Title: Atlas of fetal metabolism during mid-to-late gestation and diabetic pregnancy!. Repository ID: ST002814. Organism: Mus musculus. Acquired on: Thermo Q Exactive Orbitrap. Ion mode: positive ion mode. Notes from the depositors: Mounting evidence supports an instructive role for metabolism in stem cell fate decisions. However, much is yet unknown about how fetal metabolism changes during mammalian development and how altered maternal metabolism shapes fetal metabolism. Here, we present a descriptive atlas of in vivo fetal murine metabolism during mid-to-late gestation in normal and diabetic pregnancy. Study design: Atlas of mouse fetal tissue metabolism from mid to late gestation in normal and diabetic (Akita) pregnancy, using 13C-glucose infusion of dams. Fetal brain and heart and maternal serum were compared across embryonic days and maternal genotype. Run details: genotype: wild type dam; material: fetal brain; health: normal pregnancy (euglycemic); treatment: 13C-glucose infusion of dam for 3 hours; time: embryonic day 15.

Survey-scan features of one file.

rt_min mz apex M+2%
18.13 284.867 1.1e4 -
18.13 242.910 1.1e4 -
18.13 312.899 1.1e4 -
18.13 367.911 9.7e3 -
18.13 378.873 9.3e3 -
18.13 312.891 6.6e3 -
18.13 235.117 6.6e3 -
18.13 228.006 6.1e3 -
18.13 204.915 6.0e3 -
18.13 266.907 4.8e3 -
18.19 212.012 4.7e4 -
18.19 250.891 1.1e4 -
18.19 438.838 1.0e4 -
18.19 390.876 1.0e4 -
18.19 434.867 9.7e3 -
18.19 218.042 8.6e3 -
18.19 184.133 4.3e3 -
18.19 177.086 3.7e3 -
18.25 212.070 8.0e3 -
18.25 118.052 6.6e3 -
18.31 212.118 7.2e3 -
18.31 200.201 4.0e3 -
18.31 91.054 4.0e3 -
18.38 128.107 5.9e3 -
18.38 296.917 4.9e3 -
18.38 248.170 3.7e3 -
18.43 206.943 7.7e3 -
18.43 187.945 4.6e3 -
18.43 189.123 4.5e3 -
18.49 143.039 1.4e5 -
18.49 128.953 8.7e4 -
18.49 168.946 4.0e4 -
18.49 218.948 1.9e4 -
18.49 184.961 8.1e3 -
18.49 340.040 4.3e3 -
18.49 171.120 3.7e3 -
18.55 268.893 1.2e4 -
18.55 223.980 5.7e3 -
18.55 180.964 5.5e3 -
18.55 183.101 4.5e3 -
18.55 100.025 4.3e3 -
18.55 160.108 3.8e3 -
18.61 142.123 4.5e3 -
18.61 292.907 4.1e3 -
18.68 185.154 4.3e3 -
18.68 174.149 4.1e3 -
18.79 202.921 4.4e4 -
18.79 406.887 8.1e3 -
18.79 274.936 4.7e3 -
18.79 285.199 4.7e3 -
18.79 421.321 4.3e3 -
18.79 165.070 3.7e3 -
18.85 186.944 3.4e4 -
18.85 76.040 2.4e4 -
18.85 226.936 1.2e4 -
18.85 212.138 1.2e4 -
18.85 262.938 7.1e3 -
18.85 220.925 5.9e3 -
18.85 306.928 5.9e3 -
18.85 198.961 5.5e3 -
18.85 198.123 4.7e3 -
18.85 122.970 4.6e3 -
18.91 212.011 4.2e4 -
18.91 274.943 1.9e4 -
18.91 228.950 1.0e4 -
18.91 458.885 4.6e3 -
18.91 432.237 4.1e3 -
18.91 172.169 4.0e3 -
18.97 234.917 8.4e3 -
18.97 223.986 3.8e3 -
19.03 362.897 9.7e3 -
19.03 195.975 4.3e3 -
19.03 117.091 3.8e3 -
19.03 178.956 3.6e3 -
19.14 240.048 7.0e3 -
19.14 405.199 5.3e3 -
19.14 239.932 5.1e3 -
19.14 159.995 4.1e3 -
19.14 432.887 3.7e3 -
19.20 164.930 1.4e4 -
19.20 128.071 6.2e3 -
19.20 215.076 4.8e3 -
19.20 143.070 4.2e3 -
19.20 180.102 3.7e3 -
19.26 212.177 5.6e4 -
19.26 198.001 3.8e4 -
19.26 297.959 3.3e4 -
19.26 180.044 2.9e4 -
19.26 142.948 2.6e4 -
19.26 140.971 2.4e4 -
19.26 340.915 1.9e4 -
19.26 221.017 9.8e3 -
19.26 118.120 7.4e3 -
19.26 171.172 6.2e3 -
19.26 188.941 5.6e3 -
19.26 136.076 5.3e3 -
19.26 250.933 4.8e3 -
19.26 299.956 4.7e3 -
19.26 104.099 4.4e3 -
19.26 268.103 4.3e3 -
19.26 201.973 3.9e3 -
19.32 296.925 2.4e4 -
19.32 422.863 8.6e3 -
19.32 359.921 8.2e3 -
19.32 275.977 6.0e3 -
19.32 177.993 5.8e3 -
19.32 171.088 5.0e3 -
19.32 104.059 4.2e3 -
19.32 240.918 4.0e3 -
19.32 206.139 3.9e3 -
19.38 212.052 1.6e4 -
19.38 217.950 8.5e3 -
19.38 84.045 4.1e3 -
19.38 206.102 4.0e3 -
19.38 167.147 3.9e3 -
19.44 123.007 5.0e3 -
19.50 212.131 4.0e4 -
19.50 166.064 1.5e4 -
19.50 162.070 1.2e4 -
19.50 384.904 7.9e3 -
19.50 280.983 6.3e3 -
19.50 240.170 4.4e3 -
19.50 284.294 3.9e3 -
19.56 212.063 4.1e4 -
19.56 300.922 1.3e4 -
19.56 212.073 1.0e4 -
19.56 212.115 8.1e3 -
19.56 313.954 5.4e3 -
19.56 419.892 5.3e3 -
19.56 288.195 4.7e3 -
19.56 536.862 4.6e3 -
19.56 225.123 4.4e3 -
19.56 200.951 4.2e3 -
19.56 113.071 4.0e3 -
19.61 203.955 3.1e4 -
19.61 471.883 3.6e3 -
19.61 103.087 3.6e3 -
19.67 212.014 4.8e4 -
19.67 118.052 5.9e3 -
19.67 360.901 5.7e3 -
19.73 219.982 3.6e4 -
19.73 165.067 1.1e4 -
19.73 274.959 8.2e3 -
19.73 90.111 8.1e3 -
19.73 235.977 5.6e3 -
19.73 223.954 5.1e3 -
19.73 300.194 4.3e3 -
19.73 171.054 4.2e3 -
19.73 232.118 4.0e3 -
19.79 102.013 8.3e3 -
19.85 144.043 6.8e3 -
19.85 352.937 5.0e3 -
19.85 171.088 4.9e3 -
19.85 201.123 4.9e3 -
19.85 195.005 4.4e3 -
19.91 355.946 4.5e3 -
19.91 342.169 4.5e3 -
19.97 212.127 4.9e4 -
19.97 118.100 6.1e3 -
19.97 308.999 4.1e3 -
20.03 212.054 1.3e4 -
20.03 142.122 3.9e3 -
20.09 189.123 4.1e3 -
20.14 72.081 3.8e4 -
20.14 222.946 9.0e3 -
20.14 187.096 4.9e3 -
20.14 447.346 4.5e3 -
20.14 100.040 4.1e3 -
20.14 192.159 4.1e3 -
20.14 161.050 4.0e3 -
20.14 188.092 4.0e3 -
20.20 89.108 1.7e5 -
20.20 538.838 6.1e3 -
20.20 199.014 4.7e3 -
20.20 330.201 4.2e3 -
20.20 352.920 4.1e3 -
20.32 437.897 7.1e3 -
20.32 212.069 4.7e3 -
20.32 101.071 4.3e3 -
20.32 162.998 4.1e3 -
20.32 177.086 4.0e3 -
20.32 175.990 3.9e3 -
20.32 156.945 3.8e3 -
20.32 84.081 3.7e3 -
20.37 273.959 6.3e4 -
20.37 282.924 6.7e3 -
20.37 214.939 4.3e3 -
20.37 99.056 3.9e3 -
20.43 212.049 6.3e3 -
20.43 252.990 3.8e3 -
20.49 278.927 5.2e3 -
20.55 212.116 7.6e3 -
20.55 319.929 4.6e3 -
20.55 223.986 4.6e3 -
20.55 379.898 3.9e3 -
20.55 224.075 3.8e3 -
20.61 212.111 8.1e3 -
20.61 196.118 4.8e3 -
20.61 260.911 4.3e3 -
20.66 259.962 5.0e3 -
20.66 183.098 3.8e3 -
20.72 212.058 2.5e4 -
20.72 203.006 8.4e3 -
20.72 212.066 7.5e3 -
20.78 212.174 4.5e4 -
20.78 337.940 7.9e3 -
20.78 321.912 5.4e3 -
20.78 415.915 4.4e3 -
20.84 195.974 4.5e3 -
20.84 271.142 3.8e3 -
20.90 145.019 2.0e4 -
20.90 200.951 4.4e3 -
20.95 223.050 4.8e3 -
20.95 198.016 4.6e3 -
21.01 251.978 2.6e4 -
21.01 133.097 1.9e4 -
21.01 304.986 5.4e3 -
21.01 288.195 4.0e3 -
21.01 313.983 3.8e3 -
21.01 375.902 3.7e3 -
21.07 188.175 7.0e4 -
21.07 212.074 1.0e4 -
21.07 453.902 1.0e4 -
21.07 212.118 7.5e3 -
21.07 245.019 7.2e3 -
21.07 96.024 4.4e3 -
21.07 190.182 4.1e3 -
21.13 437.924 6.7e3 -
21.13 316.990 4.6e3 -
21.19 419.914 8.7e3 -
21.19 294.024 7.8e3 -
21.19 212.069 6.0e3 -
21.19 171.172 5.8e3 -
21.19 138.070 5.2e3 -
21.19 348.978 4.3e3 -
21.19 104.099 3.9e3 -
21.19 150.026 3.9e3 -
21.19 367.910 3.8e3 -
21.25 212.176 5.2e4 -
21.25 212.127 4.5e4 -
21.25 142.005 2.1e4 -
21.25 178.968 1.5e4 -
21.25 189.179 8.0e3 -
21.25 232.165 6.3e3 -
21.25 308.999 4.0e3 -
21.25 113.071 3.8e3 -
21.30 233.967 2.0e4 -
21.30 202.107 5.4e3 -
21.30 118.100 5.2e3 -
21.36 254.063 3.9e3 -
21.42 445.054 3.9e3 -
21.47 335.906 5.6e3 -
21.47 129.066 4.6e3 -
21.53 174.001 3.3e4 -
21.53 274.993 3.2e4 -
21.53 216.048 1.3e4 -
21.53 325.960 8.4e3 -
21.53 212.114 7.7e3 -
21.53 251.993 5.3e3 -
21.53 297.948 4.8e3 -
21.53 331.943 4.7e3 -
21.53 258.928 4.0e3 -
21.59 157.028 1.3e4 -
21.59 125.038 1.0e4 -
21.59 212.139 9.7e3 -
21.59 82.014 4.6e3 -
21.59 336.952 4.1e3 -
21.59 122.970 3.7e3 -
21.59 151.086 3.6e3 -
21.65 120.024 1.6e4 -
21.65 212.052 1.2e4 -
21.65 116.002 7.3e3 -
21.65 201.972 3.7e3 -
21.71 197.017 9.4e4 -
21.71 260.997 1.2e4 -
21.71 180.003 1.0e4 -
21.71 277.969 5.5e3 -
21.71 226.097 3.9e3 -
21.76 260.943 5.3e3 -
21.76 84.045 4.6e3 -
21.76 167.147 3.9e3 -
21.76 214.939 3.9e3 -
21.82 199.980 1.3e4 -
21.82 174.013 9.6e3 -
21.82 118.006 6.1e3 -
21.82 171.088 5.8e3 -
21.82 271.090 4.9e3 -
21.82 137.081 4.4e3 -
21.82 206.102 4.1e3 -
21.88 164.067 1.0e5 -
21.88 212.012 4.9e4 -
21.88 195.983 3.7e4 -
21.88 269.004 1.9e4 -
21.88 215.973 1.6e4 -
21.88 247.982 1.5e4 -
21.88 124.041 9.3e3 -
21.88 282.972 7.5e3 -
21.88 139.982 5.4e3 -
21.88 450.009 5.2e3 -
21.88 101.060 4.4e3 -
21.94 97.992 4.6e4 -
21.94 173.017 3.9e4 -
21.94 140.997 1.9e4 -
21.94 403.937 9.3e3 -
21.94 219.971 9.2e3 -
21.94 375.924 7.5e3 -
21.94 191.027 5.4e3 -
21.94 275.956 4.7e3 -
21.94 112.051 4.3e3 -
21.94 277.094 4.1e3 -
21.94 124.044 3.7e3 -
22.00 212.136 1.4e4 -
22.00 80.025 3.9e3 -
22.05 212.061 5.3e4 -
22.05 277.957 1.6e4 -
22.05 156.002 1.4e4 -
22.05 155.990 8.7e3 -
22.05 217.007 5.6e3 -
22.05 220.177 4.0e3 -
22.11 119.040 1.2e5 -
22.11 250.994 4.9e4 -
22.11 121.019 2.6e4 -
22.11 95.040 1.5e4 -
22.11 139.029 1.2e4 -
22.11 195.977 1.2e4 -
22.11 162.045 1.1e4 -
22.11 218.984 8.7e3 -
22.11 203.993 7.8e3 -
22.11 125.019 4.8e3 -
22.11 143.070 4.5e3 -
22.11 300.201 4.0e3 -
22.11 171.120 3.8e3 -
22.11 254.063 3.7e3 -
22.17 212.130 4.9e4 -
22.17 163.029 2.1e4 -
22.17 199.996 1.7e4 -
22.17 165.070 5.0e3 -
22.17 162.998 4.6e3 -
22.22 196.967 1.2e4 -
22.22 239.148 4.3e3 -
22.28 212.103 3.2e4 -
22.28 124.097 2.6e4 -
22.28 167.046 7.6e3 -
22.28 263.960 6.5e3 -
22.28 150.076 5.3e3 -
22.28 178.993 5.2e3 -
22.34 182.029 8.8e3 -
22.34 281.970 5.1e3 -
22.34 188.024 4.9e3 -
22.40 159.007 7.7e3 -
22.40 143.048 6.4e3 -
22.40 143.030 5.9e3 -
22.46 123.040 7.2e4 -
22.46 212.177 6.5e4 -
22.46 168.044 9.2e3 -
22.46 341.937 7.0e3 -
22.51 182.023 6.7e4 -
22.51 198.097 1.8e4 -
22.51 100.040 3.8e3 -
22.57 139.018 1.5e5 -
22.57 166.046 6.5e4 -
22.57 135.067 4.1e4 -
22.57 275.090 1.7e4 -
22.57 197.009 1.5e4 -
22.57 212.119 7.7e3 -
22.57 180.062 6.9e3 -
22.57 180.086 6.8e3 -
22.57 196.039 5.0e3 -
22.57 212.985 4.7e3 -
22.57 224.075 4.7e3 -
22.57 236.897 4.0e3 -
22.63 141.051 4.2e4 -
22.63 122.006 3.6e4 -
22.63 136.950 2.1e4 -
22.63 239.964 1.3e4 -
22.63 304.936 1.0e4 -
22.63 260.911 4.9e3 -
22.68 137.984 4.8e4 -
22.68 162.929 4.1e4 -
22.68 120.972 3.2e4 -
22.68 291.068 2.1e4 -
22.68 96.958 1.9e4 -
22.68 290.034 1.9e4 -
22.68 212.136 1.7e4 -
22.68 356.005 7.9e3 -
22.68 261.945 7.4e3 -
22.68 220.919 6.3e3 -
22.68 143.011 4.3e3 -
22.74 212.130 6.7e4 -
22.74 212.174 4.3e4 -
22.74 274.056 1.7e4 -
22.74 163.033 1.3e4 -
22.74 234.917 5.5e3 -
22.79 257.153 8.1e4 -
22.79 212.060 7.2e4 -
22.79 212.105 4.6e4 -
22.79 212.010 4.5e4 -
22.79 284.196 4.2e4 -
22.79 339.263 3.8e4 -
22.79 428.275 1.6e4 -
